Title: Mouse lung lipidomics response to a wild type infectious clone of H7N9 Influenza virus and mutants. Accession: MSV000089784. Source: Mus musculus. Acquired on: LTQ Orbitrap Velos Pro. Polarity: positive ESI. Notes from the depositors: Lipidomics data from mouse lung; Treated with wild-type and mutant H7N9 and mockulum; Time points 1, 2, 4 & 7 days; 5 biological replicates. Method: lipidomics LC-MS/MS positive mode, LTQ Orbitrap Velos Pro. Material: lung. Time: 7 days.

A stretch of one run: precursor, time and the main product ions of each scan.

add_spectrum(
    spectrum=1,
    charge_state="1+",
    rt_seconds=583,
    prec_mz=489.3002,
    peaks={176.9914: 0.187, 313.2729: 0.106, 319.1083: 0.031, 320.1115: 0.152, 321.1141: 0.163, 375.1693: 0.083, 376.1727: 0.569, 377.1758: 1.000, 415.2171: 0.034, 432.2379: 0.042, 433.2389: 0.134}
)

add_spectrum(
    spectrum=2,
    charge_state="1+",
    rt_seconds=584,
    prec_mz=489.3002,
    peaks={376.2299: 0.066, 377.2345: 0.102, 432.2935: 0.351, 433.2760: 1.000, 433.8970: 0.038}
)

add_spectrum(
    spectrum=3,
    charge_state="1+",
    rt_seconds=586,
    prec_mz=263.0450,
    peaks={123.0895: 0.093, 133.0586: 0.089, 161.0610: 0.050, 163.1687: 0.086, 165.0481: 0.083, 175.1927: 0.117, 179.1924: 0.050, 183.0831: 0.062, 189.0072: 0.081, 202.1010: 0.052, 204.9835: 0.164, 207.1149: 0.240, 217.2019: 0.088, 221.9491: 0.075, 235.2141: 0.086, 244.2335: 0.092, 245.1857: 1.000, 246.1191: 0.085}
)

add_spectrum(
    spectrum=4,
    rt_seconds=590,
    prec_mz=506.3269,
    peaks={100.1117: 0.036, 195.0008: 0.034, 311.2564: 0.037, 319.1094: 0.038, 320.1134: 0.044, 321.1101: 0.041, 353.1853: 0.121, 375.1741: 0.056, 376.1734: 0.620, 377.1761: 1.000, 405.1556: 0.045, 432.2343: 0.148, 433.2384: 0.554, 461.2180: 0.638, 489.2976: 0.112}
)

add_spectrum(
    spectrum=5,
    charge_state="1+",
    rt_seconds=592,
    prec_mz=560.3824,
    peaks={183.8857: 0.169, 299.1561: 0.132, 430.3924: 0.121, 461.2933: 0.253, 479.3255: 0.156, 485.5437: 0.199, 486.3078: 0.155, 487.4080: 0.697, 488.6609: 0.143, 497.3885: 0.538, 500.5602: 0.130, 502.2823: 0.160, 514.2465: 0.239, 515.2955: 1.000, 517.8724: 0.178, 525.4514: 0.247, 542.5081: 0.832, 543.2770: 0.598}
)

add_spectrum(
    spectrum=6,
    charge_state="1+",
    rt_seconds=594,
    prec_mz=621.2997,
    peaks={269.2004: 0.050, 287.2237: 0.084, 361.2826: 0.450, 379.3072: 0.041, 436.4732: 0.042, 437.2953: 0.036, 441.2179: 0.253, 500.2462: 0.055, 529.3623: 0.059, 558.3103: 0.046, 561.3130: 0.097, 563.2259: 0.038, 575.5504: 0.041, 577.3542: 0.074, 585.2712: 0.091, 603.3323: 1.000, 604.4438: 0.369, 605.3417: 0.114}
)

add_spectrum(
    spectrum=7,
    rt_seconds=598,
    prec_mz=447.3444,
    peaks={85.0760: 0.052, 99.0377: 0.050, 141.0336: 0.151, 154.9937: 0.049, 193.0663: 0.031, 210.9666: 0.159, 289.0988: 0.257, 307.1606: 0.119, 311.2516: 0.966, 312.3235: 0.059, 343.0904: 0.054, 384.1813: 0.037, 391.1524: 0.062, 429.2912: 0.087, 430.3918: 0.057, 431.0988: 1.000, 432.2284: 0.032}
)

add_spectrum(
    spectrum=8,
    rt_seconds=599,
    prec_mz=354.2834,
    peaks={103.0713: 1.000, 175.0183: 0.764, 266.9631: 0.362, 285.0093: 0.035, 309.1459: 0.039, 336.3268: 0.115, 337.2259: 0.352}
)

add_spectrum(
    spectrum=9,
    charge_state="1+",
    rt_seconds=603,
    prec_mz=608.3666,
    peaks={183.9890: 0.361, 241.1392: 0.118, 321.9637: 0.130, 376.7520: 0.182, 423.4357: 0.127, 453.0294: 0.230, 510.3601: 0.491, 516.2224: 0.416, 536.9498: 0.145, 545.4000: 0.389, 550.4806: 0.314, 551.7106: 0.123, 552.4380: 0.159, 563.3361: 0.493, 576.1702: 0.139, 590.4001: 0.960, 591.2823: 1.000, 608.3680: 0.520}
)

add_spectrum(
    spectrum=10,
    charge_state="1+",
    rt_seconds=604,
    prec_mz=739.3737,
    peaks={253.1039: 0.196, 274.1902: 0.172, 376.3480: 0.186, 390.4327: 0.178, 545.4813: 0.391, 554.4891: 0.237, 579.5803: 0.182, 607.4636: 0.180, 617.6212: 0.142, 641.5332: 0.223, 663.4523: 0.166, 665.3037: 0.229, 679.1221: 0.280, 680.5149: 0.215, 683.5359: 0.152, 707.3953: 0.187, 721.5548: 1.000, 722.6262: 0.415}
)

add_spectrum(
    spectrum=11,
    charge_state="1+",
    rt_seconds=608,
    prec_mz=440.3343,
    peaks={109.1015: 0.090, 121.0163: 0.101, 123.1020: 0.088, 135.0623: 0.135, 137.1331: 0.072, 144.9461: 0.295, 149.1307: 0.065, 219.2071: 0.438, 237.1178: 0.223, 243.1730: 0.304, 261.2582: 0.137, 279.1836: 0.139, 363.2209: 0.234, 377.2126: 0.102, 381.2880: 0.304, 395.2577: 0.228, 422.2144: 0.243, 423.3277: 1.000}
)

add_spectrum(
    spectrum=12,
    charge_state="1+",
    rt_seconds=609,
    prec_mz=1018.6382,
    peaks={363.0775: 0.110, 513.2882: 0.152, 531.1670: 0.208, 532.2296: 0.339, 620.4637: 0.089, 675.5255: 0.117, 687.1074: 0.171, 735.2137: 0.119, 754.5283: 0.157, 757.7794: 0.103, 862.6237: 0.179, 929.6646: 0.110, 931.4937: 0.125, 946.4602: 0.193, 958.5555: 0.136, 974.3551: 0.083, 1000.7285: 1.000, 1001.5214: 0.390}
)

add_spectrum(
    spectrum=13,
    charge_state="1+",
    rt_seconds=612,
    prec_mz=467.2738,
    peaks={313.1605: 0.059, 385.1564: 0.035, 404.3161: 0.043, 409.3112: 0.030, 411.0972: 0.065, 421.4583: 0.044, 422.3409: 0.106, 423.2302: 0.053, 449.2297: 1.000, 450.2810: 0.176, 458.9556: 0.059}
)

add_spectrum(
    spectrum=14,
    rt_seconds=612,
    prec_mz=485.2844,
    peaks={168.0626: 0.037, 181.9419: 0.033, 206.0025: 0.032, 257.1154: 0.036, 272.8712: 0.029, 323.2091: 0.038, 375.1515: 0.046, 380.9303: 0.032, 466.7409: 0.029, 485.2782: 1.000}
)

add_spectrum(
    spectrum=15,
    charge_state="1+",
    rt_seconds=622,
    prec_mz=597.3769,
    peaks={185.1023: 0.315, 355.0941: 0.552, 356.1382: 0.245, 441.3503: 0.247, 465.0349: 0.199, 484.1667: 0.218, 516.6225: 0.213, 521.3798: 0.235, 534.5741: 0.487, 537.5873: 0.396, 539.2453: 0.319, 541.2619: 1.000, 542.2918: 0.314, 552.2870: 0.660, 565.3453: 0.595, 579.2798: 0.713, 580.3445: 0.336, 585.7857: 0.411}
)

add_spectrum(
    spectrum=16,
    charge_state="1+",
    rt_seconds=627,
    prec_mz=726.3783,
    peaks={337.2504: 0.093, 446.1105: 0.088, 452.6760: 0.101, 532.2943: 0.105, 584.3060: 0.096, 585.5640: 0.082, 592.2802: 0.079, 628.5649: 0.237, 634.4233: 0.131, 639.5399: 0.092, 663.5526: 0.226, 664.4767: 0.625, 673.5868: 0.108, 688.3719: 0.089, 690.5741: 0.278, 698.3217: 0.084, 708.5410: 1.000, 709.5361: 0.165}
)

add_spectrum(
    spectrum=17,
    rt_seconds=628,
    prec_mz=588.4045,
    peaks={319.2411: 0.143, 350.0951: 0.156, 467.1794: 0.177, 483.4880: 0.194, 488.3716: 0.213, 489.4451: 0.316, 507.4066: 0.479, 522.1703: 0.292, 525.3667: 0.361, 527.4742: 0.217, 529.3055: 0.150, 530.4864: 0.197, 531.1857: 0.191, 532.2287: 0.163, 543.3174: 0.457, 545.3790: 0.148, 570.3768: 1.000, 571.3755: 0.517}
)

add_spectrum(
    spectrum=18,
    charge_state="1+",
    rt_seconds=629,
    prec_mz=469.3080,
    peaks={184.0430: 0.956, 185.0389: 0.291, 424.4279: 0.039, 451.3663: 1.000, 452.4436: 0.059}
)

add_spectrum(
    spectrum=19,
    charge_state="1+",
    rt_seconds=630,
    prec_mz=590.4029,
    peaks={305.9037: 0.155, 542.1631: 0.066, 545.4484: 0.039, 555.3863: 0.034, 572.3300: 0.176, 573.3938: 1.000, 574.2375: 0.035}
)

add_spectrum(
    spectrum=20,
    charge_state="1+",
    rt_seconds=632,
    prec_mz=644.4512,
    peaks={459.2414: 0.189, 463.4229: 0.116, 482.3798: 0.121, 523.4323: 0.077, 539.3218: 0.144, 540.3740: 0.154, 552.3096: 0.551, 563.4182: 0.134, 581.3726: 0.406, 585.3224: 0.269, 586.3342: 0.186, 596.6248: 0.075, 597.2773: 0.185, 600.4818: 0.097, 608.4403: 0.066, 609.4077: 0.194, 626.6380: 0.240, 627.4967: 1.000}
)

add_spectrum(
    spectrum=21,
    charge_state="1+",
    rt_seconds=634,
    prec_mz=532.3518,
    peaks={319.1073: 0.045, 375.1698: 1.000, 431.2318: 0.792, 487.2942: 0.290, 532.3516: 0.048}
)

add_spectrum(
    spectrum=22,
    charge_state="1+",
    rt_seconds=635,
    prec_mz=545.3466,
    peaks={195.1107: 0.104, 214.9550: 0.106, 283.1890: 0.109, 285.2123: 0.263, 364.3157: 0.058, 373.4369: 0.110, 419.3471: 0.166, 433.2920: 0.066, 446.9989: 0.156, 453.3669: 0.224, 471.2734: 0.178, 481.7698: 0.078, 482.4925: 0.079, 489.2940: 0.074, 503.0537: 0.110, 524.4308: 0.212, 527.3835: 1.000, 528.5458: 0.198}
)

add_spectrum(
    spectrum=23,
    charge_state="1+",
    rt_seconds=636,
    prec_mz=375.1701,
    peaks={263.0451: 1.000, 319.1076: 0.799, 375.1700: 0.176}
)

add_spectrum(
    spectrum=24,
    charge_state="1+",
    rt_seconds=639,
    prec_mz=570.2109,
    peaks={311.2878: 0.075, 385.2778: 0.403, 449.2097: 0.755, 465.3817: 0.032, 489.5642: 0.032, 507.3235: 0.070, 525.4827: 0.054, 551.3032: 0.052, 552.4904: 0.607, 553.3144: 1.000}
)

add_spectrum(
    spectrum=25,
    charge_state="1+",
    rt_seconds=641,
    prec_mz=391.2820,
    peaks={113.0652: 0.337, 148.8947: 0.894, 166.9481: 0.205, 261.0252: 0.230, 279.1138: 1.000, 373.2849: 0.100}
)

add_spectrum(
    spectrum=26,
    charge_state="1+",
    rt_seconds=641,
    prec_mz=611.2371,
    peaks={149.0440: 0.232, 167.0544: 0.061, 221.0831: 0.269, 222.0834: 0.151, 239.0934: 0.130, 240.0941: 0.081, 281.0499: 0.133, 282.0497: 0.105, 285.0080: 0.293, 286.0082: 0.229, 299.0603: 0.193, 300.0603: 0.158, 355.0676: 0.734, 356.0685: 1.000, 400.9832: 0.068, 401.9836: 0.088, 416.0341: 0.092, 419.9925: 0.081}
)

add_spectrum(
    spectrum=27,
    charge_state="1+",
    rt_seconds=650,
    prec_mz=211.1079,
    peaks={99.0435: 0.120, 109.1478: 0.114, 127.1392: 0.033, 136.9914: 0.057, 147.0661: 0.143, 151.1056: 0.046, 153.0297: 0.088, 154.9779: 0.332, 165.1328: 0.246, 167.1562: 0.034, 169.0675: 0.091, 183.1425: 0.113, 193.0909: 1.000, 194.0086: 0.054}
)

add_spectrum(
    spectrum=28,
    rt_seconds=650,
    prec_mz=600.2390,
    peaks={100.1116: 0.040, 260.9905: 0.065, 331.1297: 0.053, 337.0212: 0.119, 377.0876: 0.035, 387.1907: 0.124, 393.0840: 1.000, 394.0865: 0.039, 395.0975: 0.200, 433.1499: 0.083, 449.1461: 0.736, 450.1502: 0.049, 451.1599: 0.341}
)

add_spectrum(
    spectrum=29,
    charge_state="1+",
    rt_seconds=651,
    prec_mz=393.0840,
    peaks={155.0093: 0.110, 163.0144: 0.052, 175.0141: 0.034, 239.0448: 0.048, 337.0214: 1.000, 393.0838: 0.726}
)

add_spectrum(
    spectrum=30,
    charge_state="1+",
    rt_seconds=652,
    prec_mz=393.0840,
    peaks={154.9016: 0.226, 239.1215: 0.059, 336.9901: 1.000, 375.2334: 0.106}
)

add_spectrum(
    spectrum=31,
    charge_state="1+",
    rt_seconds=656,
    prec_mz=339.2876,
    peaks={95.0814: 0.191, 97.1049: 0.090, 109.0593: 0.101, 121.0964: 0.156, 123.0932: 0.085, 135.1079: 0.150, 149.1114: 0.135, 151.1139: 0.135, 163.0785: 0.113, 167.1703: 0.062, 209.0403: 0.070, 247.1915: 0.321, 265.2118: 0.500, 283.0568: 0.340, 293.2860: 0.115, 303.2512: 0.120, 321.1844: 1.000, 322.0740: 0.122}
)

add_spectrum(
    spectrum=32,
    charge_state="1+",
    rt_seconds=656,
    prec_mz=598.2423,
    peaks={100.1108: 0.032, 255.9874: 0.031, 337.0217: 0.080, 338.0278: 0.049, 393.0835: 0.601, 394.0872: 0.843, 449.1460: 0.385, 450.1490: 1.000}
)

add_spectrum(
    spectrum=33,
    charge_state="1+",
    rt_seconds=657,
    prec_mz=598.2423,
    peaks={449.2243: 0.400, 450.1765: 1.000, 494.2010: 0.165, 495.2513: 0.398, 539.4329: 0.046, 543.2994: 0.056, 553.5908: 0.080, 554.2272: 0.185, 563.1622: 0.049, 580.5591: 0.045, 581.6060: 0.057, 591.1189: 0.033}
)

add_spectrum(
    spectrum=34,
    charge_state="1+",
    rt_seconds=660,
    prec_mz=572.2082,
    peaks={334.1166: 0.045, 385.3082: 0.041, 387.3272: 0.414, 421.4423: 0.041, 431.3015: 0.040, 449.1357: 0.318, 451.2144: 0.044, 463.3072: 0.037, 467.4247: 0.059, 473.3896: 0.050, 490.4713: 0.041, 509.3503: 0.104, 512.3464: 0.074, 527.4281: 0.162, 537.4283: 0.037, 540.1157: 0.047, 554.3269: 0.527, 555.4119: 1.000}
)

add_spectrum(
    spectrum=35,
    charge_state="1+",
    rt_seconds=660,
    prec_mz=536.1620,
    peaks={147.0647: 0.039, 149.0439: 0.560, 167.0543: 0.124, 221.0830: 0.130, 223.0618: 0.083, 225.0414: 0.034, 239.0935: 0.062, 281.0495: 0.737, 299.0601: 1.000, 326.9636: 0.060, 341.0161: 0.096, 344.9740: 0.234, 359.0266: 0.151, 415.0342: 0.433, 417.8547: 0.107, 476.8678: 0.087}
)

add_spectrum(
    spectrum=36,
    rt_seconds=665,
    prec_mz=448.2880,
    peaks={313.2638: 0.148, 329.1573: 0.113, 337.0636: 0.036, 385.1732: 0.034, 393.0998: 0.506, 403.2200: 1.000, 430.3832: 0.034, 432.1414: 0.140}
)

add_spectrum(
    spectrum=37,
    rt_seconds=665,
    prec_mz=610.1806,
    peaks={149.0440: 0.089, 221.0828: 0.201, 239.0932: 0.092, 281.0496: 0.107, 285.0081: 0.115, 299.0599: 0.155, 355.0677: 1.000, 400.9811: 0.067, 415.0344: 0.101, 418.9928: 0.040}
)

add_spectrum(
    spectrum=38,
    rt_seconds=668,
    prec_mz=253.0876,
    peaks={110.9345: 0.038, 125.1373: 0.031, 151.0911: 0.085, 155.0511: 0.031, 165.2065: 0.050, 177.0040: 0.037, 183.1600: 0.033, 193.1230: 0.044, 194.9372: 0.284, 197.1918: 0.090, 207.1820: 0.130, 211.0026: 0.264, 217.1860: 0.198, 235.1940: 1.000, 236.2554: 0.035}
)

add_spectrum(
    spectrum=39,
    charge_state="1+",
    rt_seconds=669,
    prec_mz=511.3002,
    peaks={184.0629: 0.151, 339.3339: 0.338, 371.2068: 0.326, 448.4352: 0.113, 451.2380: 0.156, 453.3170: 0.098, 454.2050: 0.104, 455.1553: 0.554, 465.4937: 0.425, 466.3936: 0.779, 467.5324: 0.173, 469.2952: 0.112, 475.3726: 0.134, 476.1031: 0.189, 479.5301: 0.115, 493.3255: 1.000, 494.4224: 0.150, 502.9056: 0.158}
)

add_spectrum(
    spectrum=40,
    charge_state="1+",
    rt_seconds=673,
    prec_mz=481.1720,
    peaks={165.0302: 0.091, 181.0248: 0.065, 195.0404: 0.481, 283.1089: 0.030, 313.1183: 0.107, 369.0482: 0.136, 369.1801: 0.120, 425.1101: 1.000, 481.1721: 0.317}
)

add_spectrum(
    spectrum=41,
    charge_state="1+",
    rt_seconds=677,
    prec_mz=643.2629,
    peaks={463.3150: 0.085, 481.1920: 0.591, 539.2568: 1.000, 540.0830: 0.053, 567.2857: 0.036, 579.5867: 0.055, 583.1904: 0.031, 585.0622: 0.148, 597.5671: 0.062, 607.9143: 0.034, 624.5482: 0.033, 625.3403: 0.085, 626.2195: 0.032}
)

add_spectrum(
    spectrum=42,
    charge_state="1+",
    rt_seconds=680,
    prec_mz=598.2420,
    peaks={449.1571: 1.000, 494.2237: 0.305, 553.2463: 0.187}
)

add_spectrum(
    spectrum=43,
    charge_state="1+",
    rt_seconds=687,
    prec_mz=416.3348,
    peaks={85.0708: 0.049, 102.9935: 0.037, 144.9295: 0.435, 157.0764: 0.032, 219.1137: 0.158, 237.2172: 0.283, 241.1306: 0.033, 255.1096: 0.209, 269.1425: 0.072, 283.2310: 0.074, 297.1844: 0.037, 339.2188: 0.748, 353.2427: 0.085, 357.2299: 1.000, 371.2112: 0.134, 398.2028: 0.060, 399.2602: 0.044}
)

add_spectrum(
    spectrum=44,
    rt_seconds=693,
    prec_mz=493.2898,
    peaks={154.9602: 0.030, 183.9756: 0.072, 339.3493: 0.236, 419.2121: 0.065, 430.2060: 0.033, 433.2912: 0.090, 435.3860: 0.049, 437.1127: 0.030, 447.3490: 0.056, 448.2759: 0.263, 457.2879: 0.045, 458.3248: 0.033, 475.2517: 1.000, 476.3423: 0.076, 484.5253: 0.040}
)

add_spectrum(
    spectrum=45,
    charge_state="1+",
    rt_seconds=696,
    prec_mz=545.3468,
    peaks={178.1770: 0.127, 184.0345: 0.281, 277.1480: 0.158, 376.2992: 0.132, 383.2088: 0.231, 413.4779: 0.142, 458.0211: 0.195, 481.5865: 0.312, 485.3177: 1.000, 486.5329: 0.123, 487.4561: 0.265, 489.3024: 0.138, 500.2655: 0.210, 503.1399: 0.229, 509.5857: 0.298, 510.3940: 0.175, 527.5444: 0.545, 528.7542: 0.152}
)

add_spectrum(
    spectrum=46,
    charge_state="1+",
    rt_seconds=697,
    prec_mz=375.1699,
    peaks={263.0451: 1.000, 319.1076: 0.815, 375.1699: 0.180}
)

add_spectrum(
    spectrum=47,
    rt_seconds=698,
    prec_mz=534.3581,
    peaks={176.9917: 0.078, 195.0012: 0.220, 222.0120: 0.076, 313.2732: 0.035, 340.2908: 0.102, 375.1695: 0.094, 376.1729: 0.374, 377.1762: 0.516, 431.2276: 0.040, 432.2352: 0.361, 433.2368: 1.000, 442.2398: 0.038, 474.8716: 0.044, 488.2972: 0.119, 489.3003: 0.744}
)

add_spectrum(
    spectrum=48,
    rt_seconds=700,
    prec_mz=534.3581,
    peaks={432.2736: 0.064, 433.2445: 0.188, 488.3833: 0.148, 489.3274: 1.000, 516.3329: 0.063, 517.4767: 0.040}
)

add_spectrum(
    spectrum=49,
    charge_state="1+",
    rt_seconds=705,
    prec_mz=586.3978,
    peaks={387.1926: 0.097, 431.3173: 0.140, 445.4445: 0.082, 487.3662: 1.000, 505.4924: 0.224, 513.5496: 0.098, 522.5465: 0.079, 523.4741: 0.275, 524.2822: 0.066, 525.1752: 0.116, 526.3431: 0.189, 528.3836: 0.106, 541.4296: 0.250, 545.0986: 0.152, 551.4696: 0.116, 556.4028: 0.064, 568.4514: 0.382, 569.4828: 0.621}
)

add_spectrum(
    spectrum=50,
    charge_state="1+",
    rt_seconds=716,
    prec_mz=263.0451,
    peaks={121.1536: 0.038, 133.0941: 0.045, 135.0677: 0.033, 165.1230: 0.120, 167.2051: 0.038, 177.2188: 0.039, 179.2259: 0.045, 183.1255: 0.070, 185.0741: 0.050, 189.1729: 0.070, 203.2350: 0.052, 207.2176: 0.067, 217.1613: 0.178, 219.1989: 0.036, 231.2066: 0.116, 245.2632: 1.000}
)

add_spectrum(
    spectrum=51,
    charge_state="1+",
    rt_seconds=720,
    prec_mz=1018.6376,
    peaks={516.2825: 0.058, 518.4795: 0.041, 531.3483: 1.000, 532.3493: 0.625, 533.1057: 0.048, 745.4756: 0.076, 856.2123: 0.047, 933.4124: 0.042, 962.5074: 0.048, 974.6864: 0.035, 980.6582: 0.051, 982.6006: 0.106, 996.1394: 0.085, 1000.7903: 0.122}
)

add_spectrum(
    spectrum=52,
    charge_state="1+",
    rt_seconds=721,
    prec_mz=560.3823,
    peaks={260.9508: 0.047, 403.3419: 0.034, 419.2392: 0.042, 424.2292: 0.053, 431.0751: 0.085, 448.3565: 0.030, 459.3154: 0.043, 487.2590: 1.000, 488.3351: 0.081, 497.4495: 0.045, 500.2931: 0.083, 502.2953: 0.048, 504.4769: 0.136, 515.4707: 0.149, 516.5503: 0.046, 525.3303: 0.041, 542.3466: 0.216, 543.3576: 0.613}
)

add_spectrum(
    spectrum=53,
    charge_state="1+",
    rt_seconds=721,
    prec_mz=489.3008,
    peaks={320.1108: 0.151, 321.1132: 0.147, 375.1718: 0.092, 376.1732: 0.575, 377.1762: 1.000, 432.2359: 0.036, 433.2381: 0.161}
)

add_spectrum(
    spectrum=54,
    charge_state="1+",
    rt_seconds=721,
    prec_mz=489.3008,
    peaks={376.1715: 0.065, 377.1794: 0.108, 432.2759: 0.308, 433.2242: 1.000, 433.8999: 0.050}
)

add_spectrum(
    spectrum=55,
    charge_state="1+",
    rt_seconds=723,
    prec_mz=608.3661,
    peaks={184.0756: 0.313, 267.2479: 0.279, 423.3923: 0.275, 467.1825: 0.301, 478.4943: 0.241, 485.3857: 0.213, 510.4840: 0.542, 536.6832: 0.277, 545.4808: 0.200, 546.1299: 0.240, 548.2538: 0.268, 549.3593: 0.203, 552.2999: 0.402, 562.9450: 0.238, 565.2664: 0.212, 589.5358: 0.171, 590.4576: 0.912, 591.3721: 1.000}
)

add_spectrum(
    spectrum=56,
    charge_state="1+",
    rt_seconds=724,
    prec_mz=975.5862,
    peaks={263.0396: 0.069, 319.1506: 0.113, 320.1133: 0.066, 321.2324: 0.037, 375.1618: 0.444, 376.1880: 0.484, 377.1939: 0.166, 431.2742: 0.282, 432.2361: 0.450, 433.2620: 0.187, 487.3346: 0.573, 488.3301: 1.000, 489.3182: 0.613, 957.5667: 0.054}
)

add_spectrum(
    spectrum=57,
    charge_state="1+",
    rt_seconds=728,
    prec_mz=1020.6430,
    peaks={416.2018: 0.199, 494.3484: 0.319, 531.2512: 0.906, 532.4021: 0.359, 533.4395: 0.676, 534.5462: 0.367, 538.4071: 0.261, 628.4265: 0.284, 673.4490: 0.406, 697.4807: 0.371, 774.4812: 0.195, 813.6505: 0.316, 930.7194: 0.240, 963.8431: 0.245, 967.5635: 0.252, 970.8325: 0.402, 985.2438: 0.214, 1002.5658: 1.000}
)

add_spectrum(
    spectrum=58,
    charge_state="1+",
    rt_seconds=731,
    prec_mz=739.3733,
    peaks={184.0236: 0.175, 531.3952: 0.223, 545.5076: 0.273, 554.6315: 0.183, 570.2375: 0.120, 618.3374: 0.182, 641.6478: 0.397, 667.2902: 0.158, 667.9960: 0.149, 673.3384: 0.114, 676.2468: 0.117, 679.2570: 0.327, 683.6174: 0.220, 694.3774: 0.112, 707.4417: 0.203, 709.6653: 0.121, 721.4231: 1.000, 722.4232: 0.188}
)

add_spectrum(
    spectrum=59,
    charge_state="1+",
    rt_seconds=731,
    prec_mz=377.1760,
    peaks={263.0453: 0.071, 264.0485: 0.279, 265.0507: 0.319, 319.1079: 0.039, 320.1110: 0.447, 321.1133: 1.000, 377.1763: 0.742}
)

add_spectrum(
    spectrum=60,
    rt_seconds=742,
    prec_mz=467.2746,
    peaks={145.0041: 0.080, 243.0009: 0.090, 245.2867: 0.178, 246.2982: 0.115, 287.1059: 0.078, 319.2155: 0.084, 389.2282: 0.279, 404.4650: 0.162, 407.2842: 0.296, 408.3520: 0.160, 411.2812: 0.158, 421.3727: 0.303, 422.3792: 0.610, 423.4015: 0.095, 431.3069: 0.152, 435.2372: 0.118, 449.2807: 1.000, 450.2181: 0.414}
)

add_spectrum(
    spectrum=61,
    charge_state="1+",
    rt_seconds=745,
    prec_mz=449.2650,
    peaks={154.9454: 0.066, 192.9816: 0.034, 210.9758: 0.036, 242.9754: 0.421, 313.2729: 1.000, 404.2145: 0.046, 417.1721: 0.129}
)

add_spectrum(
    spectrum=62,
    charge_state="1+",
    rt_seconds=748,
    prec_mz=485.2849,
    peaks={177.1557: 0.137, 291.2643: 0.126, 335.2871: 0.142, 345.3665: 0.142, 355.2429: 0.134, 359.3123: 0.804, 378.1609: 0.245, 393.3264: 0.113, 422.3939: 0.401, 425.2491: 0.113, 427.3362: 0.161, 440.4666: 0.433, 441.5057: 0.198, 443.7660: 0.173, 449.2686: 0.168, 467.3322: 1.000, 468.3955: 0.355, 476.9938: 0.122}
)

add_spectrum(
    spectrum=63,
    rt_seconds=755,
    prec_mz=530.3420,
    peaks={155.0092: 0.049, 198.9728: 0.099, 313.2718: 1.000, 438.2044: 0.181, 449.2629: 0.042}
)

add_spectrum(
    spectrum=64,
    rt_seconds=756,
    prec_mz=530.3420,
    peaks={313.2762: 0.071, 438.2460: 0.050, 449.3318: 0.366, 467.2531: 1.000, 468.0245: 0.046, 485.3192: 0.652, 512.3345: 0.035}
)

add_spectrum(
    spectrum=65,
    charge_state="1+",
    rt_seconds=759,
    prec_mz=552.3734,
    peaks={100.1106: 0.191, 104.1064: 0.170, 125.0001: 0.203, 132.8895: 0.114, 153.0928: 0.094, 163.0134: 0.207, 164.9269: 0.173, 173.0783: 0.116, 181.0266: 0.181, 184.0722: 1.000, 224.8210: 0.110, 240.9088: 0.099, 253.8058: 0.101, 373.0648: 0.128, 401.3792: 0.124, 421.4036: 0.137, 457.0317: 0.112, 493.2580: 0.551}
)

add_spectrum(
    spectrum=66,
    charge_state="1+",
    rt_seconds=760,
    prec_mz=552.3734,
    peaks={221.0723: 0.037, 371.1976: 0.035, 411.3006: 0.037, 454.4553: 0.049, 459.3609: 0.037, 492.4338: 0.066, 493.3889: 0.109, 494.3466: 1.000, 507.4344: 0.042, 534.3937: 0.136, 535.2433: 0.109, 543.6264: 0.035}
)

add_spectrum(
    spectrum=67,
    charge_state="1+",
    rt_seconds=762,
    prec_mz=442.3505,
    peaks={123.0233: 0.117, 137.0881: 0.092, 144.9855: 0.452, 165.0630: 0.116, 175.1530: 0.089, 221.1944: 0.411, 239.1789: 1.000, 245.1606: 0.346, 263.1773: 0.241, 270.2076: 0.090, 271.1873: 0.134, 281.2637: 0.121, 365.2953: 0.119, 379.2440: 0.104, 383.2751: 0.825, 397.2679: 0.672, 424.3810: 0.154, 425.2690: 0.108}
)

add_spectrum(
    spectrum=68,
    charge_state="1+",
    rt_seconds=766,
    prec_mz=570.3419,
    peaks={184.0342: 0.130, 185.0133: 0.059, 185.9934: 0.032, 385.2865: 0.040, 552.3921: 1.000, 553.4056: 0.125}
)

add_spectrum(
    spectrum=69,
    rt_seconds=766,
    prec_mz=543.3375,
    peaks={184.0693: 0.141, 297.1184: 0.037, 313.3304: 0.059, 362.3016: 0.053, 389.3797: 0.042, 437.4336: 0.050, 462.3703: 0.040, 469.3158: 0.047, 470.6547: 0.041, 472.1814: 0.054, 479.3703: 0.033, 480.4807: 0.041, 483.3669: 0.119, 484.3724: 0.573, 498.4344: 0.134, 499.9985: 0.068, 525.4066: 1.000, 526.3506: 0.458}
)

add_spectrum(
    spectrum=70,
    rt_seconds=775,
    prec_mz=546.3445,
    peaks={183.9801: 0.433, 184.9935: 0.177, 185.9840: 0.099, 361.2315: 0.109, 483.4017: 0.043, 485.2404: 0.079, 501.3217: 0.040, 528.3762: 0.781, 529.4044: 1.000}
)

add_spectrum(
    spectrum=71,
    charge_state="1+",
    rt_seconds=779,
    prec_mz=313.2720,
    peaks={83.0629: 0.238, 91.0513: 0.272, 97.0770: 0.180, 109.1306: 0.275, 123.0820: 0.288, 137.0931: 0.228, 183.0587: 0.183, 205.0669: 0.743, 221.1867: 0.156, 225.0922: 0.176, 239.2026: 0.811, 253.2092: 0.713, 257.2585: 0.705, 267.2542: 0.143, 271.0914: 0.729, 281.2445: 0.321, 295.2000: 1.000, 296.2437: 0.241}
)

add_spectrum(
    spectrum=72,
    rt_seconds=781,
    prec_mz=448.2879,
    peaks={313.2688: 0.185, 329.0657: 0.101, 392.0772: 0.073, 403.1667: 1.000, 403.8269: 0.051, 432.1599: 0.095}
)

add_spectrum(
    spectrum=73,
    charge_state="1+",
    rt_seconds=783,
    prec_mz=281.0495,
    peaks={95.1293: 0.065, 111.1324: 0.044, 125.1369: 0.037, 137.1205: 0.049, 139.1279: 0.037, 151.0755: 0.038, 161.1375: 0.042, 163.1846: 0.035, 197.1920: 0.046, 207.1001: 0.043, 221.0818: 0.118, 223.1490: 0.075, 225.2376: 0.030, 235.1997: 0.153, 245.2612: 0.297, 253.3048: 0.034, 263.1809: 1.000, 263.9883: 0.116}
)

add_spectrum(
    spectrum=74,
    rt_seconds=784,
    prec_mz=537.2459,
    peaks={149.0441: 0.304, 167.0542: 0.070, 184.0721: 0.325, 281.0496: 0.349, 282.0501: 0.348, 299.0603: 0.446, 300.0605: 0.439, 304.9024: 0.120, 322.9133: 0.236, 345.9755: 0.064, 360.0268: 0.107, 360.8368: 0.067, 415.0346: 0.105, 416.0349: 0.442, 419.8504: 0.391, 453.8565: 0.097, 478.8629: 1.000, 504.1060: 0.099}
)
